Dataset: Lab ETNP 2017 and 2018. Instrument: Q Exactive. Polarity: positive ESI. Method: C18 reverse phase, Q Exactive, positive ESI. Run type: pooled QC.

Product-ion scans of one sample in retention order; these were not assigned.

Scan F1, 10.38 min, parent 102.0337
(79.0181, 100); (84.0810, 4); (88.0233, 64).

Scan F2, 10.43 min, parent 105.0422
(77.0388, 12); (79.0546, 8); (95.0491, 100); (103.0544, 8); (105.0448, 15).

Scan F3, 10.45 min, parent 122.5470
(79.0180, 100); (79.0544, 2); (81.0449, 2); (81.0701, 4); (82.0651, 1); (88.0232, 64); (91.0275, 1); (94.0650, 1); (95.0493, 2); (95.0604, 3); (95.0856, 2); (97.0285, 4); (102.0342, 4); (111.0386, 1).

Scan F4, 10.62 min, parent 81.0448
(79.0544, 19); (81.0449, 100).

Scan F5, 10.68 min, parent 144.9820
(80.9399, 1); (100.1121, 89); (103.9555, 10); (121.9661, 100); (144.9821, 13).

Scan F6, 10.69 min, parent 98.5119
(79.0544, 4); (81.0449, 100); (81.0700, 5); (82.0654, 13).

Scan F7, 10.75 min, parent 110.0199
(77.9989, 7); (83.0605, 4); (87.0041, 100); (90.9475, 5); (93.0449, 7); (96.0093, 11); (99.0135, 2); (110.0202, 2).

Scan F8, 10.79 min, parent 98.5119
(79.0547, 3); (81.0449, 100); (82.0482, 3); (82.0653, 7).

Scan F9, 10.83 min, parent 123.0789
(79.0180, 3); (79.0544, 1); (81.0448, 4); (81.0701, 9); (82.0527, 100); (88.0233, 2); (95.0605, 2); (95.0855, 3); (108.0561, 1); (123.0801, 50).

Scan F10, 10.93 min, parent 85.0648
(84.0445, 2); (85.0397, 19); (85.0649, 66); (85.0761, 100).

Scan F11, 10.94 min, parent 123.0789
(81.0449, 4); (81.0701, 3); (82.0527, 100); (95.0854, 1); (123.0796, 23).

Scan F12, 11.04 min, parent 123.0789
(81.0449, 3); (81.0700, 1); (82.0527, 100); (123.0794, 13).

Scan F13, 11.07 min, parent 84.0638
(83.0605, 5); (84.0445, 75); (84.0560, 69); (84.0639, 100); (84.0808, 21).

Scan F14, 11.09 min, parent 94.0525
(79.0294, 18); (84.0320, 16); (94.0527, 100).

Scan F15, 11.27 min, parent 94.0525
(79.0293, 17); (79.0697, 3); (81.9822, 4); (84.0321, 9); (94.0527, 100).

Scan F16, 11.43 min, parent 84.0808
(83.0603, 6); (84.0446, 63); (84.0560, 77); (84.0639, 100); (84.0808, 23).

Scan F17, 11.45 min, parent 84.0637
(79.9147, 1); (84.0639, 100).

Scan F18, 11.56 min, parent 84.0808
(83.0606, 5); (84.0446, 53); (84.0560, 75); (84.0639, 100); (84.0809, 20).

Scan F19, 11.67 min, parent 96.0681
(81.0449, 24); (96.0682, 100).

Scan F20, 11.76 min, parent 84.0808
(83.0607, 4); (84.0446, 48); (84.0560, 70); (84.0640, 100); (84.0809, 25).

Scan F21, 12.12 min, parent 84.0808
(80.0341, 5); (84.0809, 100).

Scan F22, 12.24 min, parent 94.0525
(75.9588, 4); (79.0292, 13); (81.9410, 4); (84.0321, 8); (94.0528, 100).

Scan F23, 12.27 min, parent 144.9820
(103.9556, 10); (121.9662, 100); (144.9822, 15).

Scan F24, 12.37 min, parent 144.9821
(103.9556, 11); (121.9662, 100); (144.9822, 15).

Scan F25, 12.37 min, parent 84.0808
(83.0606, 4); (84.0446, 56); (84.0560, 63); (84.0639, 100); (84.0809, 23).

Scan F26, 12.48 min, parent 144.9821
(80.9395, 1); (103.9555, 11); (121.9662, 100); (144.9821, 14).

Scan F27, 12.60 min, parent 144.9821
(103.9556, 11); (121.9662, 100); (144.9822, 13).

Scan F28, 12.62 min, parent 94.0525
(79.0294, 11); (84.0320, 8); (94.0528, 100).

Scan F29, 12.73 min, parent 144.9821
(103.9556, 11); (121.9662, 100); (144.9822, 13).

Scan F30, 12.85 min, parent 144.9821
(103.9556, 10); (121.9662, 100); (144.9822, 14).

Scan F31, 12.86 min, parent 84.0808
(83.0606, 4); (84.0446, 47); (84.0561, 57); (84.0640, 100); (84.0809, 23).

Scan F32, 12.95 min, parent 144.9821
(103.9556, 11); (121.9662, 100); (144.9822, 13).

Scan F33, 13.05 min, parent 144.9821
(80.9395, 1); (103.9556, 11); (121.9662, 100); (144.9822, 13).

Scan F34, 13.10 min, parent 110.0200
(77.9988, 19); (87.0040, 100); (90.9475, 3); (96.0092, 3).

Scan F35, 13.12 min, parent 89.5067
(75.4964, 5); (77.9989, 7); (84.5017, 1); (86.5057, 3); (87.0041, 100); (87.5055, 3); (89.5068, 1).

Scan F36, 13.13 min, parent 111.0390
(77.9990, 1); (78.9989, 2); (79.0180, 2); (87.0041, 11); (88.0043, 100); (97.0095, 44); (98.9614, 1); (99.0135, 1); (100.0105, 1); (106.0147, 2).

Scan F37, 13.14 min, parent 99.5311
(86.3852, 100).

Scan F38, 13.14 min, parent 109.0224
(77.0012, 14); (86.0064, 100); (88.9523, 5); (89.0081, 1); (89.9507, 1); (95.0116, 5); (98.0134, 7); (106.9629, 2); (109.0223, 1).

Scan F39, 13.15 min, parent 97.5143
(80.0496, 40); (81.0447, 25); (90.9477, 100).

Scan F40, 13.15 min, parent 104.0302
(78.9684, 3); (81.0145, 100); (87.0144, 1); (90.0196, 49); (93.0241, 1); (99.0250, 2); (101.9841, 1).

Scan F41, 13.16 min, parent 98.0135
(87.0041, 100).

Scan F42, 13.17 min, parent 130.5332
(77.9988, 31); (85.0068, 1); (87.0039, 100); (90.9475, 2); (96.0091, 1); (99.0134, 2); (110.0199, 6); (112.9665, 1); (113.9635, 77); (114.9652, 1).

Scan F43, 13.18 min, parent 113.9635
(80.0346, 4); (80.9314, 2); (81.9960, 10); (82.0138, 2); (86.0601, 1); (90.0005, 2); (90.9477, 27); (91.0011, 100); (94.0452, 2); (96.0810, 1); (100.0060, 13); (100.0241, 3); (108.9583, 7); (113.9636, 9).

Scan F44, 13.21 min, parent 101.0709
(99.9983, 4); (101.0347, 10); (101.0710, 100); (101.1156, 14).

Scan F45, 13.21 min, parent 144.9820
(78.9972, 1); (81.0144, 17); (90.0196, 9); (97.0076, 7); (100.1120, 3); (103.9555, 11); (104.0084, 2); (121.9661, 100); (122.0192, 65); (144.9821, 8).

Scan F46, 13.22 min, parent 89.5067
(75.4962, 3); (77.9988, 7); (87.0041, 100); (87.5055, 2).

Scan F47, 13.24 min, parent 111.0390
(77.9989, 2); (78.9988, 2); (79.0180, 10); (87.0041, 19); (88.0042, 100); (88.0231, 17); (90.9477, 2); (96.0092, 1); (97.0095, 45); (99.0135, 3); (100.0107, 2); (102.9562, 1); (106.0147, 2); (108.9582, 1).

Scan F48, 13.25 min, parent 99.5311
(79.0543, 35); (81.0703, 41); (82.0653, 55); (83.0240, 100); (95.9296, 32).

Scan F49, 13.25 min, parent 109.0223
(77.0013, 8); (86.0064, 100); (88.9523, 5); (95.0117, 9); (98.0135, 3); (106.9629, 2).

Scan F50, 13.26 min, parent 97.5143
(79.0543, 64); (89.0651, 45); (90.9477, 100).

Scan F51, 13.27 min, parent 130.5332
(77.9989, 14); (87.0040, 100); (90.9476, 2); (96.0092, 5); (99.0136, 2); (110.0199, 3); (113.9636, 55).

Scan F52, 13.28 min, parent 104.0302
(78.9682, 4); (81.0145, 100); (90.0196, 49); (96.0957, 2); (97.0076, 3); (102.0223, 2).

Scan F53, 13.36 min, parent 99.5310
(79.0541, 51); (82.0653, 65); (83.0241, 100).

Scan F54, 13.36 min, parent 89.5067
(75.4963, 6); (77.9991, 8); (81.6811, 4); (85.5410, 4); (87.0041, 100); (87.5057, 4).

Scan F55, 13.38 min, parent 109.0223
(77.0012, 7); (79.0544, 1); (81.0700, 2); (86.0064, 100); (88.9523, 4); (95.0117, 11); (98.0136, 2); (106.9628, 2).

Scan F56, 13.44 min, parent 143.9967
(79.0181, 54); (80.0159, 8); (82.0224, 1); (84.0443, 2); (84.9598, 100); (85.0397, 4); (88.0232, 25); (89.0212, 5); (91.0277, 5); (97.0286, 1); (100.0327, 2); (101.1154, 3); (102.9703, 27); (120.0235, 1); (120.9808, 17); (125.9865, 2); (138.9912, 2); (143.9967, 3).

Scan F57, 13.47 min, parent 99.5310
(83.0240, 100).

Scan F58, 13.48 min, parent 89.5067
(75.4964, 5); (81.1068, 4); (87.0041, 100).

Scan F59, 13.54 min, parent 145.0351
(78.9972, 2); (81.0145, 15); (84.9597, 1); (90.0197, 7); (97.0076, 11); (100.1120, 6); (103.9557, 1); (104.0085, 2); (121.9662, 14); (122.0192, 100); (145.0351, 3).

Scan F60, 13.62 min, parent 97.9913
(81.0338, 22); (81.0702, 35); (87.0042, 100).

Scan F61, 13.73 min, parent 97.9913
(81.0696, 15); (87.0041, 100).

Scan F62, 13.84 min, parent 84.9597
(76.9782, 2); (78.0623, 2); (84.9598, 100).

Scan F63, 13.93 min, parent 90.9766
(77.0131, 9); (79.0181, 100); (88.0233, 53).

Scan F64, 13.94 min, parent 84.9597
(84.9112, 1); (84.9598, 67); (85.0286, 9); (85.0590, 100).

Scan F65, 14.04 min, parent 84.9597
(84.9598, 65); (85.0286, 9); (85.0590, 100).

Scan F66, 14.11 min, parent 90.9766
(76.5153, 96); (79.0181, 100); (79.5198, 13); (85.5206, 20); (88.0232, 68).

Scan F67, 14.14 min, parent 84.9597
(84.9111, 1); (84.9598, 63); (85.0285, 9); (85.0590, 100).

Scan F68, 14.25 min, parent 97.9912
(81.0334, 14); (87.0039, 100); (92.9858, 13).

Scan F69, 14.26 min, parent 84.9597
(84.9114, 2); (84.9598, 52); (85.0286, 8); (85.0590, 100).

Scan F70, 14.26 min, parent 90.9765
(77.0133, 9); (79.0180, 100); (88.0232, 83).

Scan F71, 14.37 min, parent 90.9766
(77.0132, 5); (77.0171, 4); (79.0181, 100); (88.0233, 38).

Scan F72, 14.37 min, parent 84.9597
(84.9113, 1); (84.9598, 43); (85.0285, 9); (85.0590, 100).

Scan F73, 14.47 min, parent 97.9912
(76.0595, 17); (87.0042, 100); (89.0502, 17).

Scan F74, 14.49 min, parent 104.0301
(81.0144, 100); (84.9597, 3); (90.0196, 67).
